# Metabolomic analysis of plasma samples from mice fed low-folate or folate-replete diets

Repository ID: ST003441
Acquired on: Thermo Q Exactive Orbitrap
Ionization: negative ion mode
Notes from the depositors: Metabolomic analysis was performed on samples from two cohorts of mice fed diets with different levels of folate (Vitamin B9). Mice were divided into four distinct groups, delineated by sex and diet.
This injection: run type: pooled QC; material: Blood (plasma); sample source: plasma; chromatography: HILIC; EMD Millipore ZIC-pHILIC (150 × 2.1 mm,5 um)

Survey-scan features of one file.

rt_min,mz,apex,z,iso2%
11.34,165.093,8.7e4,-,-
11.34,387.971,8.3e4,-,-
11.34,331.902,5.3e4,-,-
11.34,286.014,4.8e4,-,-
11.34,261.150,4.3e4,-,-
11.36,466.944,1.4e5,-,-
11.36,239.004,1.0e5,-,-
11.36,254.921,6.7e4,-,-
11.36,390.955,6.0e4,-,-
11.36,238.911,6.0e4,-,-
11.36,309.993,4.8e4,-,-
11.36,316.982,4.8e4,-,-
11.36,416.866,4.7e4,-,-
11.36,157.012,4.6e4,-,-
11.36,348.957,4.2e4,-,-
11.36,261.026,3.5e4,-,-
11.38,253.924,9.5e4,-,-
11.38,223.047,4.7e4,-,-
11.40,388.967,2.7e5,-,-
11.40,182.997,9.3e4,-,-
11.40,228.997,8.9e4,-,-
11.40,403.148,8.5e4,-,-
11.40,317.100,6.6e4,-,-
11.40,298.878,6.4e4,-,-
11.40,136.950,6.3e4,-,-
11.40,356.100,5.4e4,-,-
11.40,316.888,3.6e4,-,-
11.42,189.052,1.2e5,-,-
11.42,200.944,6.6e4,-,-
11.42,104.036,5.2e4,-,-
11.42,289.105,5.0e4,-,-
11.44,158.944,8.2e4,-,-
11.44,176.021,6.3e4,-,-
11.44,426.891,4.1e4,-,-
11.46,330.903,3.2e5,-,-
11.46,235.914,1.3e5,-,-
11.46,241.980,1.0e5,-,-
11.46,314.889,7.6e4,-,-
11.46,192.920,4.5e4,-,-
11.46,214.940,4.4e4,-,-
11.46,338.074,3.7e4,-,-
11.48,408.880,1.2e5,-,-
11.48,236.911,8.3e4,-,-
11.48,225.008,5.6e4,-,-
11.48,241.060,3.5e4,-,-
11.50,306.077,1.2e5,-,-
11.50,201.136,9.6e4,-,-
11.50,262.963,6.3e4,-,-
11.50,348.913,6.1e4,-,-
11.50,360.870,4.6e4,-,-
11.50,176.944,3.9e4,-,-
11.50,332.111,3.5e4,-,-
11.52,194.906,2.2e5,-,-
11.52,337.001,5.0e4,-,-
11.52,272.884,4.9e4,-,-
11.52,888.573,4.4e4,-,-
11.52,195.906,3.7e4,-,-
11.52,357.001,3.7e4,-,-
11.54,132.031,9.7e4,-,-
11.54,175.037,8.0e4,-,-
11.54,545.042,6.7e4,-,-
11.54,304.062,5.4e4,-,-
11.54,179.020,4.3e4,-,-
11.54,567.026,4.0e4,-,-
11.54,158.083,3.5e4,-,-
11.56,447.064,2.5e5,1,10
11.56,432.093,1.6e5,-,-
11.56,523.059,9.9e4,-,-
11.56,430.080,6.3e4,-,-
11.56,450.068,4.6e4,-,-
11.56,309.081,3.8e4,-,-
11.56,485.996,3.8e4,-,-
11.58,429.089,3.2e5,-,-
11.58,285.074,1.3e5,-,-
11.58,469.046,8.4e4,-,-
11.58,340.942,3.6e4,-,-
11.60,76.970,4.6e5,-,-
11.60,303.084,3.0e5,1,-
11.60,226.942,9.9e4,-,-
11.60,554.139,7.6e4,-,-
11.60,246.063,7.6e4,-,-
11.60,203.057,5.7e4,-,-
11.60,221.155,4.4e4,-,-
11.60,861.556,3.8e4,-,-
11.62,184.986,3.6e5,-,-
11.62,90.019,1.5e5,-,-
11.64,275.089,3.2e5,1,-
11.64,367.029,4.6e4,-,-
11.64,341.074,3.5e4,-,-
11.66,302.148,3.4e5,1,-
11.66,213.986,4.0e4,-,-
11.66,372.067,3.9e4,-,-
11.66,324.130,3.5e4,-,-
11.68,885.557,4.0e5,1,26
11.68,125.025,6.2e4,-,-
11.68,400.125,3.5e4,-,-
11.70,370.056,1.0e5,-,-
11.70,296.123,7.9e4,-,-
11.70,390.042,6.7e4,-,-
11.70,236.106,6.4e4,-,-
11.72,210.932,5.9e4,-,-
11.72,372.119,4.3e4,-,-
11.74,209.031,1.3e5,-,-
11.74,286.913,5.5e4,-,-
11.76,351.058,2.6e5,1,-
11.76,292.892,1.6e5,-,-
11.77,118.999,1.0e5,-,-
11.77,289.069,8.2e4,-,-
11.77,408.939,7.4e4,-,-
11.77,371.100,3.5e4,-,-
11.79,330.961,2.2e5,1,-
11.79,329.965,6.5e4,-,-
11.79,149.005,5.2e4,-,-
11.79,271.058,4.7e4,-,-
11.79,170.992,4.0e4,-,-
11.81,260.126,1.5e5,1,-
11.81,251.987,1.5e5,-,-
11.81,151.014,7.3e4,-,-
11.81,149.004,4.9e4,-,-
11.81,381.204,4.1e4,-,-
11.83,293.892,4.1e4,-,-
11.85,146.046,1.4e5,-,-
11.85,196.929,1.1e5,-,-
11.85,246.992,8.0e4,-,-
11.85,224.916,7.8e4,-,-
11.85,236.922,4.7e4,-,-
11.87,217.072,5.6e4,-,-
11.87,233.925,5.3e4,-,-
11.89,190.036,4.9e4,-,-
11.91,78.959,2.8e5,-,-
11.91,151.040,1.8e5,1,-
11.91,79.957,6.5e4,-,-
11.93,228.933,5.6e4,-,-
11.93,186.000,3.6e4,-,-
11.95,258.922,1.6e5,-,-
11.95,205.973,1.0e5,-,-
11.95,200.969,8.1e4,-,-
11.95,155.947,6.8e4,-,-
11.95,188.940,4.5e4,-,-
11.95,256.896,4.5e4,-,-
11.97,173.958,1.3e5,1,-
11.97,221.952,9.5e4,-,-
11.97,156.944,8.0e4,-,-
11.97,220.937,4.3e4,-,-
11.97,234.922,3.7e4,-,-
11.99,205.036,3.5e5,1,-
11.99,208.935,1.5e5,-,-
11.99,136.008,1.4e5,-,-
11.99,122.968,6.8e4,-,-
11.99,187.025,4.8e4,-,-
11.99,197.959,4.5e4,-,-
11.99,202.974,3.5e4,-,-
12.01,232.925,2.9e5,-,-
12.01,168.982,1.3e5,-,-
12.01,320.897,4.3e4,-,-
12.03,336.899,1.7e5,1,13
12.03,174.955,9.3e4,-,-
12.03,112.937,7.4e4,-,-
12.03,406.903,6.3e4,-,-
12.03,298.914,6.0e4,-,-
12.03,312.008,5.5e4,-,-
12.03,328.926,4.4e4,-,-
12.03,145.099,4.1e4,-,-
12.03,313.932,3.6e4,-,-
12.03,99.045,3.6e4,-,-
12.05,305.070,2.1e5,-,-
12.05,313.005,2.0e5,-,-
12.05,633.131,1.3e5,1,-
12.05,390.982,1.1e5,-,-
12.05,614.152,9.9e4,1,38
12.05,162.961,8.7e4,-,-
12.05,236.024,8.3e4,-,-
12.05,166.976,7.9e4,-,-
12.05,655.112,6.3e4,-,-
12.05,358.881,5.4e4,-,-
12.05,134.974,5.0e4,-,-
12.07,165.041,3.6e5,1,-
12.07,639.138,1.0e5,1,-
12.07,310.903,9.4e4,1,-
12.07,206.047,4.6e4,-,-
12.09,308.073,1.6e5,2,-
12.09,661.120,4.6e4,-,-
12.09,280.904,4.5e4,-,-
12.11,198.955,1.6e5,-,-
12.11,276.932,6.7e4,-,-
12.11,257.925,5.2e4,-,-
12.11,305.571,4.4e4,-,-
12.11,222.916,4.3e4,-,-
12.11,396.867,4.0e4,-,-
12.11,180.959,4.0e4,-,-
12.11,677.095,3.7e4,-,-
12.13,335.903,4.4e4,-,-
12.13,189.041,4.4e4,-,-
12.13,204.914,3.8e4,-,-
12.15,340.932,2.1e5,1,10
12.15,554.126,7.8e4,-,-
12.15,140.979,4.3e4,-,-
12.15,269.943,4.0e4,-,-
12.17,210.973,3.5e5,-,-
12.17,366.928,2.1e5,-,-
